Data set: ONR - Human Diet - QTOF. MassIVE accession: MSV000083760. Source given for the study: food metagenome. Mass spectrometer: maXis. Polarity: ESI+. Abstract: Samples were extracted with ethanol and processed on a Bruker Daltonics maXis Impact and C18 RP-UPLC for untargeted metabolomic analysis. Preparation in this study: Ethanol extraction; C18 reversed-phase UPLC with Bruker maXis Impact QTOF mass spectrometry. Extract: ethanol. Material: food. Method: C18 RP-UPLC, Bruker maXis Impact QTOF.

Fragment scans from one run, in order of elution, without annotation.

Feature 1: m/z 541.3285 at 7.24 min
485.265 / 100; 104.107 / 37; 146.981 / 22; 486.267 / 18; 339.290 / 17; 86.098 / 5

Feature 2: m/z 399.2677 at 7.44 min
399.272 / 100; 283.264 / 27; 311.297 / 11; 115.959 / 10; 284.271 / 7; 133.969 / 6
379.313 / 5; 131.009 / 4

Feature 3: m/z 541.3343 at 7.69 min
541.332 / 100; 487.283 / 28; 104.107 / 8; 341.308 / 7; 311.295 / 5; 146.980 / 4
200.953 / 4

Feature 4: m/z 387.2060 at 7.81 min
303.184 / 100; 285.174 / 56; 267.162 / 37; 286.179 / 14; 304.189 / 14; 321.192 / 10
268.167 / 9; 324.325 / 6; 131.000 / 4; 385.287 / 4

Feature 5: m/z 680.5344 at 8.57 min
353.267 / 100; 354.270 / 14; 350.258 / 12; 350.760 / 4; 184.073 / 4

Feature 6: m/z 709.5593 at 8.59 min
353.267 / 100; 379.283 / 85; 354.270 / 23; 380.285 / 23; 363.266 / 6; 381.288 / 4
376.272 / 4; 363.768 / 4; 355.271 / 3

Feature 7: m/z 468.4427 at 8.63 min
368.353 / 100; 311.294 / 81; 468.443 / 70; 369.356 / 32; 102.092 / 12; 328.322 / 10
312.295 / 9; 85.064 / 6; 422.266 / 6; 123.115 / 5

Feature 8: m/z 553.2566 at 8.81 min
550.629 / 100; 551.632 / 46; 553.256 / 11; 311.299 / 4

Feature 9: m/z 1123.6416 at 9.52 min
1123.640 / 100; 337.277 / 3; 843.399 / 3

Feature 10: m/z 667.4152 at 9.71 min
599.429 / 100; 311.297 / 54; 600.429 / 34; 621.416 / 25; 283.265 / 16; 665.463 / 11
312.293 / 9; 622.405 / 8; 664.451 / 7; 601.440 / 6

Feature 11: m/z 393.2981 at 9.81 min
393.298 / 100; 281.171 / 11; 184.074 / 5; 149.025 / 4; 282.178 / 1; 391.244 / 1
236.242 / 1

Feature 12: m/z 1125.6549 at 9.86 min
1125.654 / 100; 845.415 / 3; 846.415 / 1; 337.269 / 1; 163.058 / 1; 431.206 / 1

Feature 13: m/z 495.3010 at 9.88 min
495.300 / 100; 184.889 / 6; 123.042 / 3; 193.084 / 3; 177.091 / 3; 493.289 / 3
184.075 / 3; 270.313 / 2; 185.081 / 2

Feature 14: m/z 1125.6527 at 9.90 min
1125.652 / 100; 844.392 / 2

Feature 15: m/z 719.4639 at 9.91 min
575.503 / 100; 621.485 / 61; 576.506 / 44; 184.072 / 32; 599.505 / 32; 719.466 / 29
717.530 / 26; 622.491 / 20; 600.507 / 16; 577.507 / 11

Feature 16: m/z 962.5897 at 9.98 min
962.590 / 100; 736.532 / 9; 683.361 / 9; 681.350 / 8; 737.547 / 3; 684.367 / 2
682.358 / 2; 799.524 / 2; 820.539 / 2; 960.522 / 1

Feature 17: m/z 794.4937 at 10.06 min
184.074 / 100; 736.538 / 52; 737.541 / 22; 738.536 / 6; 185.075 / 4; 651.535 / 3
735.458 / 3

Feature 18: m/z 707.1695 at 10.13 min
707.169 / 100; 184.073 / 25; 673.505 / 4; 705.531 / 4; 357.066 / 3; 563.503 / 3
223.063 / 3; 355.070 / 3; 287.005 / 2; 185.077 / 2

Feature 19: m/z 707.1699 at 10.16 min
707.169 / 100; 184.074 / 97; 705.517 / 16; 563.505 / 15; 299.063 / 8; 185.080 / 7
673.502 / 6; 564.515 / 6; 184.887 / 5; 111.118 / 5

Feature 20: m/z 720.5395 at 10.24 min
720.540 / 100; 621.486 / 51; 599.506 / 33; 184.074 / 26; 622.486 / 23; 120.967 / 14
600.508 / 12; 306.279 / 9; 623.500 / 7; 601.516 / 7

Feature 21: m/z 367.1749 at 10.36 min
237.110 / 100; 365.159 / 71; 309.168 / 55; 181.087 / 54; 295.158 / 54; 123.041 / 52
223.089 / 45; 209.082 / 42; 191.066 / 37

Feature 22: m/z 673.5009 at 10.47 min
673.499 / 100; 671.489 / 16; 670.477 / 8; 573.491 / 8; 335.222 / 7; 543.364 / 6
395.279 / 6; 183.061 / 6; 123.042 / 5; 575.501 / 5

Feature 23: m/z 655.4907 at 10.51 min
655.491 / 100; 319.225 / 5; 653.470 / 4; 653.349 / 3; 223.096 / 3; 181.083 / 3
375.255 / 3; 353.265 / 2; 119.084 / 2; 339.290 / 2

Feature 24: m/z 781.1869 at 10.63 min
184.074 / 100; 781.188 / 83; 356.073 / 7; 357.072 / 6; 185.077 / 4; 779.523 / 4
299.067 / 4; 124.997 / 4; 300.065 / 3; 223.063 / 3

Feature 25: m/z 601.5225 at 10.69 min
601.526 / 100; 599.497 / 6; 181.083 / 4; 557.497 / 3; 558.512 / 3; 599.445 / 3
95.086 / 3; 545.485 / 3; 599.362 / 3; 135.117 / 3

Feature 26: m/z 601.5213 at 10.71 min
601.525 / 100; 95.087 / 6; 599.508 / 5; 263.237 / 3; 111.117 / 3; 545.500 / 3
123.116 / 3; 107.087 / 3; 543.451 / 3; 135.118 / 2

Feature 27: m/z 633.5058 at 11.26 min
631.492 / 100; 633.504 / 60; 319.226 / 15; 630.567 / 12; 383.315 / 10; 355.286 / 9
617.512 / 9; 329.156 / 8; 524.469 / 7; 339.287 / 7

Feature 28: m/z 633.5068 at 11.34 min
633.502 / 100; 630.560 / 19; 631.492 / 18; 631.535 / 13; 523.467 / 7; 631.426 / 7
195.099 / 7; 383.328 / 7; 251.126 / 6; 355.283 / 6

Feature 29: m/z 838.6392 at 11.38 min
838.640 / 100; 838.736 / 3; 837.554 / 2

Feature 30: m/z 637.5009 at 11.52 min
637.501 / 100; 634.519 / 18; 635.493 / 10; 283.265 / 9; 123.040 / 8; 635.371 / 8
634.452 / 7; 635.299 / 7; 635.146 / 7; 634.397 / 6

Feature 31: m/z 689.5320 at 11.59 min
689.534 / 100; 686.438 / 17; 687.449 / 7; 687.565 / 5; 687.351 / 4; 251.123 / 3
181.084 / 3; 686.551 / 3; 687.626 / 3; 253.102 / 3

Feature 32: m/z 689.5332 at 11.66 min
689.533 / 100; 686.437 / 4; 687.446 / 3; 123.041 / 3; 687.356 / 3; 687.568 / 2
195.099 / 2; 385.189 / 2; 255.121 / 1; 237.111 / 1

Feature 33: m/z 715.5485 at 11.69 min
715.549 / 100; 713.612 / 2; 713.439 / 2; 713.393 / 1; 713.546 / 1; 335.217 / 1
237.117 / 1; 577.524 / 1; 209.079 / 1; 655.603 / 1

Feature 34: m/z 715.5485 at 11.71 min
715.550 / 100; 713.360 / 3; 577.523 / 3; 123.041 / 3; 713.611 / 3; 713.646 / 3
197.080 / 3; 221.115 / 2; 255.119 / 2; 713.445 / 2

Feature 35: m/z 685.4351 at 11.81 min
685.432 / 100; 683.424 / 17; 195.100 / 11; 683.519 / 8; 255.122 / 8; 193.086 / 8
251.124 / 8; 137.059 / 7; 683.622 / 7; 209.076 / 7

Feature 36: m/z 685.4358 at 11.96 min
685.435 / 100

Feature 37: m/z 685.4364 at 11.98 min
685.436 / 100

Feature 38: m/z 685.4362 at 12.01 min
685.436 / 100

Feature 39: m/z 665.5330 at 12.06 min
665.535 / 100; 495.269 / 11; 551.326 / 9; 663.465 / 6; 607.388 / 6; 439.205 / 5
311.294 / 5; 496.267 / 4; 608.397 / 3; 552.336 / 2

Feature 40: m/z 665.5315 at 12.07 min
665.535 / 100; 495.262 / 14; 663.457 / 7; 607.393 / 6; 551.336 / 6; 311.296 / 5
608.393 / 5; 439.202 / 4; 496.270 / 3; 663.527 / 3

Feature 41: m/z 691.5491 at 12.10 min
691.548 / 100; 689.539 / 2; 255.116 / 1; 688.443 / 1; 689.470 / 1; 576.516 / 1

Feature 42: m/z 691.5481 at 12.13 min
691.548 / 100; 123.042 / 2; 319.176 / 2; 688.443 / 2; 689.528 / 2; 181.082 / 1
689.474 / 1; 221.109 / 1; 293.136 / 1; 688.583 / 1

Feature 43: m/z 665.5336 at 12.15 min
665.532 / 100; 495.271 / 4; 311.297 / 3; 663.472 / 2; 552.326 / 2; 607.384 / 2
496.271 / 1; 123.043 / 1; 551.314 / 1; 663.418 / 1

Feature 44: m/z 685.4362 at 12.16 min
615.495 / 100; 685.435 / 93; 616.501 / 30; 617.496 / 8; 683.435 / 7; 123.041 / 4
193.085 / 4; 329.154 / 3

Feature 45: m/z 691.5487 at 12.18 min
691.549 / 100; 689.510 / 1

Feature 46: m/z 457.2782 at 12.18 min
457.277 / 100; 209.078 / 4; 123.044 / 4; 197.076 / 3; 309.128 / 3; 195.100 / 3
309.161 / 3; 139.072 / 3; 455.230 / 3; 182.086 / 2

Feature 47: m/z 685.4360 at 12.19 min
685.434 / 100; 615.494 / 11; 616.502 / 8; 683.437 / 5; 251.120 / 5; 195.109 / 5
381.158 / 4; 339.284 / 4; 683.591 / 4; 379.202 / 3

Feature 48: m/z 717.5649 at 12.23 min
717.564 / 100; 181.083 / 1; 137.059 / 1; 715.643 / 1; 495.258 / 1; 197.078 / 1
123.040 / 1; 715.579 / 1; 715.423 / 1; 655.603 / 1

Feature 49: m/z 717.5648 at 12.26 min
717.564 / 100; 123.044 / 2; 655.598 / 1; 714.439 / 1; 209.078 / 1; 714.652 / 1
223.101 / 1

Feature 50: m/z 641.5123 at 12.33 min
641.509 / 100; 181.081 / 14; 311.296 / 13; 283.257 / 9; 639.395 / 8; 209.081 / 8
337.277 / 7; 639.329 / 6; 191.068 / 6; 329.156 / 6

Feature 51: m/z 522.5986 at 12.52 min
522.599 / 100; 519.395 / 6; 268.303 / 5; 193.085 / 5; 235.130 / 4; 519.357 / 4
270.314 / 4; 195.098 / 4; 181.086 / 4; 277.141 / 4

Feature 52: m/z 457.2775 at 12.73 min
457.277 / 100; 123.042 / 6; 163.075 / 5; 267.119 / 5; 181.080 / 4; 223.092 / 4
455.301 / 4; 197.079 / 4; 164.079 / 4; 455.346 / 3

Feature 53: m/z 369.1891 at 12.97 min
367.170 / 100; 279.157 / 88; 369.185 / 75; 295.151 / 70; 309.164 / 68; 367.203 / 66
237.109 / 62; 181.083 / 56; 221.110 / 56; 197.078 / 55

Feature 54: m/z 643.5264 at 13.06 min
643.526 / 100; 641.334 / 17; 181.083 / 10; 640.396 / 6; 640.435 / 6; 293.134 / 5
340.286 / 5; 339.292 / 5; 164.079 / 4; 95.088 / 4

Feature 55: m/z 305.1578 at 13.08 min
305.156 / 100; 303.143 / 12; 212.237 / 3; 249.116 / 3; 167.993 / 3; 303.309 / 3
123.040 / 2

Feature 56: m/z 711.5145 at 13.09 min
643.526 / 100; 644.531 / 41; 645.537 / 13; 339.290 / 7; 361.278 / 4; 181.085 / 3

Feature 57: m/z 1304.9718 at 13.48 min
701.962 / 100; 703.961 / 51; 683.952 / 22; 1304.970 / 21; 711.955 / 21; 685.949 / 11
713.953 / 8; 702.959 / 7; 684.946 / 6; 704.955 / 5

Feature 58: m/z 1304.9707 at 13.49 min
701.962 / 100; 703.959 / 36; 1304.976 / 16; 711.957 / 16; 683.952 / 13; 702.968 / 11
685.955 / 7; 713.962 / 6; 684.951 / 5; 704.965 / 3

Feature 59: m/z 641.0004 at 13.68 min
602.018 / 100; 603.024 / 19; 518.010 / 17

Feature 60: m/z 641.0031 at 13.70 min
602.028 / 100; 622.020 / 37; 310.485 / 23

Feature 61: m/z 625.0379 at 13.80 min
622.028 / 100; 623.031 / 18; 540.006 / 11; 477.990 / 4; 558.017 / 4

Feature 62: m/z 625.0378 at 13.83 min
622.029 / 100; 623.031 / 18; 540.006 / 12; 477.989 / 5; 558.017 / 4

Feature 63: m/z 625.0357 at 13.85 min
622.029 / 100; 623.032 / 18; 540.007 / 11; 477.989 / 4; 558.017 / 4

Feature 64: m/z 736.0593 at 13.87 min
644.010 / 100; 622.024 / 32; 115.035 / 14; 131.001 / 14; 377.016 / 11; 623.039 / 8
602.020 / 8; 645.012 / 7; 391.931 / 5

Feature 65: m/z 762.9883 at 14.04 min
140.069 / 100; 677.969 / 54; 695.983 / 42; 721.957 / 40; 739.974 / 38; 602.026 / 24
722.974 / 10; 540.010 / 10; 693.975 / 8; 675.953 / 8
